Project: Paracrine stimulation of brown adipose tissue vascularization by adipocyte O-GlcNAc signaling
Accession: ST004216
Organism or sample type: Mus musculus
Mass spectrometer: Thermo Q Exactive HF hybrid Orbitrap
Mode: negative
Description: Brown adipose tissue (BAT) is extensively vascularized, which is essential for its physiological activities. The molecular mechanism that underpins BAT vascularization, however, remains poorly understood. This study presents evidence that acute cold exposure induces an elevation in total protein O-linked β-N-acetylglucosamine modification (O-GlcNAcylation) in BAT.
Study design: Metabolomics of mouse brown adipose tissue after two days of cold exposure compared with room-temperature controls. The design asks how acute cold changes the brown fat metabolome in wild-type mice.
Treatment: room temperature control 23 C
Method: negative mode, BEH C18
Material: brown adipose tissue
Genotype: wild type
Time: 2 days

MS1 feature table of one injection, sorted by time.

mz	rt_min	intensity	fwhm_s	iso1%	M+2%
310.9308	6.32	4.1e4	232	10	-
423.2313	6.37	4.6e4	3	-	-
193.0870	6.37	2.2e4	4	-	-
236.0960	6.39	2.7e4	3	-	-
300.9020	6.39	1.5e4	172	-	-
173.1183	6.40	1.1e5	2	7	-
201.1496	6.40	2.1e4	3	-	-
161.0457	6.41	1.0e5	13	-	-
224.0278	6.41	3.3e4	3	-	-
317.1538	6.41	1.9e4	2	-	-
223.0283	6.42	2.4e5	3	5	10
241.0388	6.42	6.7e4	3	-	-
225.0075	6.42	1.2e4	2	-	-
371.1532	6.43	1.6e4	5	-	-
101.0244	6.44	7.2e4	12	-	-
423.2314	6.45	5.5e4	3	24	-
178.1237	6.45	1.8e4	2	-	-
129.9758	6.46	2.4e5	11	-	-
100.9336	6.48	8.9e4	21	-	-
281.1158	6.49	2.0e4	4	-	-
83.0138	6.49	1.5e4	3	-	-
291.1447	6.49	1.3e4	4	-	-
238.1447	6.50	2.5e4	3	-	-
405.2240	6.50	1.2e4	3	-	-
236.0783	6.51	2.9e4	3	-	-
188.1115	6.51	2.1e4	3	-	-
276.1601	6.51	1.2e4	2	-	-
349.1089	6.52	5.5e4	3	21	-
269.1755	6.52	2.1e4	4	-	-
417.0964	6.52	1.7e4	3	-	-
257.9187	6.52	1.2e4	153	-	-
211.1339	6.53	1.3e4	6	-	-
161.0456	6.54	1.0e5	11	-	-
310.1634	6.56	2.9e4	3	-	-
194.1186	6.57	2.1e4	3	-	-
315.1811	6.58	2.2e4	3	-	-
296.1866	6.58	1.1e4	3	-	-
100.9336	6.59	9.0e4	4	-	-
368.8896	6.59	1.3e4	145	-	-
185.1183	6.62	1.5e5	4	9	-
218.0588	6.62	1.2e4	2	-	-
315.1747	6.63	1.5e4	3	-	-
227.1288	6.64	1.5e5	4	12	-
271.1912	6.64	2.0e4	4	-	-
250.0831	6.64	2.7e4	3	-	-
369.2282	6.64	1.5e4	3	-	-
243.1599	6.65	7.8e4	3	14	-
253.1443	6.66	2.0e4	3	-	-
101.0244	6.67	7.4e4	6	-	-
416.8952	6.67	1.7e4	138	-	-
226.1448	6.69	6.6e4	3	11	-
151.0262	6.69	2.7e4	6	-	-
323.1863	6.70	3.3e4	3	19	-
341.1969	6.70	2.0e4	4	-	-
225.1244	6.73	1.2e4	2	-	-
525.2956	6.74	1.4e4	3	-	-
299.1862	6.75	1.3e4	4	-	-
325.9063	6.75	1.2e4	109	-	-
257.1756	6.76	3.1e4	3	-	-
166.0510	6.76	1.2e4	4	-	-
165.0194	6.77	2.7e5	86	-	-
254.1759	6.77	1.7e4	3	-	-
218.9498	6.78	4.0e4	147	-	-
199.1339	6.78	2.8e4	6	-	-
271.1911	6.78	1.6e4	3	-	-
193.0904	6.78	1.2e4	3	-	-
286.9370	6.79	3.2e4	130	-	-
223.1338	6.79	2.5e4	3	-	-
484.8823	6.79	1.5e4	116	-	-
327.2176	6.81	2.1e4	4	-	-
255.1599	6.83	1.5e4	6	-	-
275.1498	6.83	1.4e4	3	-	-
119.9470	6.84	1.6e5	150	-	-
276.9083	6.85	1.2e4	118	-	-
75.0087	6.86	9.6e4	20	-	-
101.0244	6.86	7.7e4	191	-	-
386.2295	6.86	2.5e4	3	-	-
369.2393	6.86	2.0e4	3	-	-
324.2179	6.86	1.3e4	4	-	-
350.9233	6.87	2.0e4	163	-	-
102.9568	6.88	1.3e5	99	-	-
344.8959	6.88	1.4e4	76	-	-
148.9703	6.88	1.3e4	180	-	-
133.0507	6.90	1.5e4	202	-	-
354.9246	6.91	2.8e4	110	-	-
240.1604	6.91	1.4e4	3	-	-
325.2020	6.92	5.6e4	3	16	-
299.1321	6.92	2.3e4	3	-	-
378.9183	6.93	2.6e4	189	-	-
421.1867	6.94	2.4e5	4	25	3
411.1579	6.94	2.7e4	4	30	33
438.1768	6.94	1.9e4	3	-	-
223.0282	6.94	1.6e4	4	-	-
297.1705	6.94	1.2e4	4	-	-
514.2837	6.95	3.5e4	4	27	-
343.1584	6.95	1.8e4	3	-	-
197.1183	6.95	1.5e4	7	-	-
244.1011	6.96	1.8e5	3	9	-
100.9336	6.96	1.0e5	31	-	-
329.0788	6.96	1.7e4	3	-	-
255.1211	6.97	2.7e4	3	-	-
393.2281	6.97	1.4e4	2	-	-
239.1651	6.97	1.1e4	4	-	-
165.0921	6.99	3.4e4	3	-	-
239.0672	6.99	2.5e4	2	-	-
238.1447	6.99	1.7e4	4	-	-
265.1442	6.99	1.3e4	4	-	-
397.2206	7.00	3.2e4	3	19	-
465.2078	7.00	1.6e4	3	-	-
392.2288	7.00	1.5e4	4	-	-
365.2099	7.00	1.2e4	4	-	-
431.1120	7.02	2.0e4	3	-	-
179.0714	7.02	1.6e4	3	-	-
121.0295	7.02	1.6e5	24	-	-
363.1246	7.02	5.6e4	3	18	-
374.2548	7.02	2.6e4	3	-	-
166.0510	7.02	1.3e4	4	-	-
215.1651	7.03	2.3e4	4	-	-
211.1339	7.05	3.2e4	3	-	-
327.2176	7.05	3.1e4	4	19	-
206.0570	7.05	2.7e4	3	-	-
282.9358	7.06	2.3e4	192	-	-
281.1426	7.06	1.6e4	3	-	-
303.9273	7.06	1.3e4	62	-	-
161.0457	7.07	9.7e4	77	-	-
171.9470	7.07	1.2e4	144	-	-
389.2292	7.09	3.9e4	3	19	-
372.2390	7.09	3.5e4	3	23	-
362.2102	7.09	3.3e4	3	18	31
267.1599	7.10	6.3e4	3	12	-
397.2207	7.10	3.3e4	5	23	-
465.2079	7.10	1.6e4	5	-	-
374.2547	7.11	2.6e4	4	20	-
256.1916	7.12	2.6e4	3	-	-
223.0283	7.12	1.7e4	3	-	-
351.2177	7.13	4.2e4	3	22	-
187.1340	7.15	2.1e5	3	11	-
208.1455	7.15	2.0e4	4	-	-
392.2289	7.15	2.0e4	6	-	-
316.2078	7.16	1.8e4	3	-	-
389.2293	7.17	3.7e4	3	21	-
372.2390	7.17	3.2e4	3	22	-
362.2102	7.17	2.5e4	3	-	-
391.2124	7.18	7.2e4	3	26	-
199.1339	7.18	3.3e4	3	-	-
84.9907	7.19	1.8e4	159	-	-
276.1814	7.19	1.3e4	3	-	-
255.1599	7.20	1.3e4	4	-	-
185.1183	7.21	4.0e4	4	-	-
353.2332	7.21	3.1e4	3	-	-
129.9758	7.22	2.8e5	67	-	-
121.9441	7.22	5.6e4	164	-	-
325.2020	7.22	4.9e4	5	15	-
309.2070	7.22	1.6e4	4	-	-
307.1913	7.22	1.2e4	5	-	-
119.9470	7.23	1.8e5	32	-	-
324.2179	7.24	2.5e4	4	-	-
326.9297	7.24	1.8e4	94	-	-
354.2285	7.24	1.7e4	6	-	-
213.0557	7.25	6.4e4	3	14	-
405.2241	7.25	4.1e4	5	19	-
378.2052	7.25	2.6e4	5	-	-
388.2339	7.25	2.3e4	7	-	-
224.1291	7.25	2.0e4	4	-	-
211.1339	7.25	1.3e4	4	-	-
190.9550	7.26	1.4e4	106	-	-
257.1756	7.27	4.2e4	3	-	-
239.1651	7.28	3.6e4	11	22	-
268.1915	7.28	2.3e4	5	-	-
422.9120	7.28	1.5e4	77	-	-
311.1862	7.29	9.3e4	3	-	-
313.1477	7.29	2.3e4	3	-	-
195.9533	7.29	1.4e4	100	-	-
351.2176	7.30	1.3e5	4	19	-
343.1584	7.31	3.6e4	4	-	-
101.9809	7.31	1.2e4	107	-	-
246.1530	7.31	1.1e4	2	-	-
323.2227	7.31	3.5e4	3	-	-
209.1183	7.31	1.5e4	4	-	-
329.2332	7.34	1.8e5	3	20	-
299.1861	7.34	6.1e4	3	17	-
361.1632	7.35	2.9e5	4	18	-
378.1534	7.35	2.1e5	4	18	-
100.9336	7.35	1.2e5	20	-	-
356.1714	7.35	1.1e5	4	23	-
329.1524	7.35	1.1e5	4	18	37
429.1505	7.35	8.1e4	4	19	-
295.1824	7.35	6.3e4	3	-	-
220.1466	7.35	5.8e4	4	-	-
73.2952	7.35	5.5e4	4	-	-
351.1344	7.35	5.5e4	3	-	-
497.1375	7.35	3.5e4	3	23	-
431.1709	7.35	3.4e4	3	23	-
587.3588	7.35	3.1e4	3	-	-
353.1315	7.35	1.9e4	3	-	-
419.1218	7.35	1.7e4	3	-	-
73.2959	7.35	1.6e4	3	-	-
565.1259	7.35	1.4e4	3	-	-
311.1321	7.35	1.3e4	5	-	-
451.1326	7.35	1.3e4	4	-	-
